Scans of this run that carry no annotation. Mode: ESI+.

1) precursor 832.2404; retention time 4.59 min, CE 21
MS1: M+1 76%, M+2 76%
S >20%: [832.2404, 355.0703, 203.0852, 299.0619]
M 5-20%: [281.0507, 221.0851, 415.0360, 239.0954, 359.0284, 149.0444, 356.0681, 416.6867, 567.7182, 474.3661, 496.4256, 429.0874]
W <5%: [654.9850, 379.3623, 529.9407, 581.2097, 419.9773, 152.9483]

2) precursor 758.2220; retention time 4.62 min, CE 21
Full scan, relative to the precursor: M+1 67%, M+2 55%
S >20%: [758.2213, 299.0618]
M 5-20%: [281.0514, 415.0369, 359.0284, 429.0877, 503.1085, 355.0695, 149.0449, 341.0181, 239.0948, 221.0844, 225.0436]
W <5%: [295.1036, 601.3237, 401.2163, 167.0555, 158.0992, 483.8086, 201.1131, 545.3011, 497.2166]

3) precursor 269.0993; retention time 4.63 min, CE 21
S >20%: [269.0995]
M 5-20%: [203.0857, 157.0136]
W <5%: [139.0026, 151.0802, 182.1826, 60.9354]

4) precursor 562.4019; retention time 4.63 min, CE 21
S >20%: [88.1121, 562.4034]
M 5-20%: [178.1418, 293.9295, 332.2662, 380.7835, 113.0970, 67.9572, 131.0442]

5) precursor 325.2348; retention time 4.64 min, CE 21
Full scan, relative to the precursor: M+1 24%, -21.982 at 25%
S >20%: [325.2349]
M 5-20%: [203.0852]
W <5%: [162.8968, 170.8225, 216.9051, 269.2237]

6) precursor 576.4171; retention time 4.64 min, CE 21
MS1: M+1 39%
S >20%: [102.1277, 576.4172]
M 5-20%: [473.4421, 494.2610, 525.2312, 88.1025]

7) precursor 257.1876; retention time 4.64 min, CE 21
S >20%: [257.1881]
M 5-20%: [88.0758]

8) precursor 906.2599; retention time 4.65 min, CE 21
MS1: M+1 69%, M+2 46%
S >20%: [906.2635, 355.0707, 429.0879]
M 5-20%: [164.8662, 164.9654]

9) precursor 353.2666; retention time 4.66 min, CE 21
S >20%: [353.2643]
M 5-20%: [80.9478, 336.2968, 278.9114, 58.9347, 63.8961]

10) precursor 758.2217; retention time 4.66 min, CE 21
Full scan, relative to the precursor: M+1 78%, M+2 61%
S >20%: [184.0733, 301.0583, 299.0614, 133.0858, 149.0451, 300.0598, 281.0504, 127.0446, 111.0337, 674.1896, 183.9234, 81.0858, 200.8437]

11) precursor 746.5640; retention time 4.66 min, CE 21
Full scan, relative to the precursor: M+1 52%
S >20%: [746.5636, 203.0853, 89.0598]
M 5-20%: [194.7707, 280.1456, 523.2931, 308.8571, 605.4825, 577.0167, 189.2071, 257.9508]

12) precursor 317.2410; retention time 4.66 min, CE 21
S >20%: [102.1277, 299.1621, 109.0069, 195.8240, 76.9114]

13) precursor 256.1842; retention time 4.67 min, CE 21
S >20%: [256.1843]
M 5-20%: [194.0091]

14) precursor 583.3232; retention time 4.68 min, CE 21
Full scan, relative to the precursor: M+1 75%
S >20%: [341.3053, 155.0104, 583.3237, 565.3137]
M 5-20%: [81.0400, 260.2622, 149.9951, 162.9747, 157.1611]

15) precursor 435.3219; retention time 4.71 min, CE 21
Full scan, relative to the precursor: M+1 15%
S >20%: [341.1401, 243.1265, 246.9904, 112.0791, 411.2630, 424.0986, 131.9351, 243.1090]

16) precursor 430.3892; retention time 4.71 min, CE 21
S >20%: [430.3886, 311.2945]
M 5-20%: [158.9641, 98.9843]
W <5%: [413.8924, 403.2060, 83.8716, 112.8809, 82.1183, 169.0943, 115.1050, 100.9261, 263.0776]

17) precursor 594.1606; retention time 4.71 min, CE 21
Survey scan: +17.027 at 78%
S >20%: [577.1345, 594.1606, 184.0727, 339.8875, 193.0503, 378.9095, 572.7130, 130.9785, 266.0663, 206.9986]

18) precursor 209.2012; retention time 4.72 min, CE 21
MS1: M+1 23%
S >20%: [209.2011]
W <5%: [149.0233, 191.1073, 94.0013]

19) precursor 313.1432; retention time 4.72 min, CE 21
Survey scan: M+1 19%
S >20%: [299.0624, 281.0499, 91.0545, 306.9607, 238.1999, 207.0888, 204.2304, 178.8942]

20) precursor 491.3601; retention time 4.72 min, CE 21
S >20%: [184.0733, 491.3609, 102.1278]
W <5%: [142.9023, 312.2355, 64.9169, 120.0495, 473.6604, 105.9523]

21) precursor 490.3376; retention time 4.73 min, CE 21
S >20%: [88.1121, 100.1121, 184.0730, 211.0146, 87.0819, 258.8383, 114.9777, 74.8981]

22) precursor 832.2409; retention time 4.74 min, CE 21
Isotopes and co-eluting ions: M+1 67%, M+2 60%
S >20%: [832.2390, 355.0696, 203.0850]
M 5-20%: [299.0625, 221.0846, 359.0294, 429.0900, 415.0382, 281.0515, 625.0038]
W <5%: [246.0055, 648.0463, 207.0326, 100.1161, 456.9482, 88.1122]

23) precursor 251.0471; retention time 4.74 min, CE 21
S >20%: [251.0467]
M 5-20%: [223.0754]
W <5%: [202.0897, 233.8711, 86.0915, 216.9181, 74.1021]

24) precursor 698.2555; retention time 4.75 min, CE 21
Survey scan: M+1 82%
S >20%: [698.2560, 221.0845, 295.1030, 369.1227, 225.0431, 239.0950]
M 5-20%: [263.7405, 220.0327, 286.8132, 135.9120]

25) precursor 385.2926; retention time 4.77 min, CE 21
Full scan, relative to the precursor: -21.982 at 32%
S >20%: [385.2927]
W <5%: [260.7415, 73.9937, 112.0462, 261.1263, 203.8522, 164.8256, 161.2048]

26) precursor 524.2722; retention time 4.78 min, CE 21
S >20%: [524.2728, 184.0733, 463.2191, 104.1070]
M 5-20%: [185.0769, 186.0776, 506.3491, 339.2892]
W <5%: [167.9800, 105.1103, 79.9455, 73.8750, 503.5276, 374.7972, 88.9539, 212.7848, 87.8857, 61.0788, 296.0216]

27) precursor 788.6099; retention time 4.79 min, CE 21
S >20%: [788.6149, 184.0735, 133.0705, 479.1995]
M 5-20%: [449.7756, 525.9058, 458.6591]

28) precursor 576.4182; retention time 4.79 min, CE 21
S >20%: [102.1276, 203.0857, 576.4200]
M 5-20%: [538.8224, 279.0164, 155.0843, 352.2449]

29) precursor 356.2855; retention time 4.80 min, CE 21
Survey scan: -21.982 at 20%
S >20%: [356.2851]
M 5-20%: [158.9639]
W <5%: [220.9351, 90.9766, 202.0898, 73.0469, 58.9296, 60.0804, 94.9956, 125.8795, 156.0526, 104.0037]

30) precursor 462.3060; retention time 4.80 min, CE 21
S >20%: [60.0809, 462.3006, 202.0665, 78.8707, 442.2174, 59.9673, 60.0100, 72.9495, 69.0490, 148.9166]

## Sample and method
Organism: Homo sapiens; human cytomegalovirus
Instrument: Thermo Orbitrap Exploris 240
Preparation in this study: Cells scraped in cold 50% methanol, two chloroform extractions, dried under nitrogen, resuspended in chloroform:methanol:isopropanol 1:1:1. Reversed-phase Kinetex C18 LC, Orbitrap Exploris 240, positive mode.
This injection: treatment: HCMV infection with vehicle (water); method: positive mode, reversed phase C18; material: cultured primary fibroblast cells; time: 72 hours post infection; strain: primary human foreskin fibroblasts (HFF)
Title: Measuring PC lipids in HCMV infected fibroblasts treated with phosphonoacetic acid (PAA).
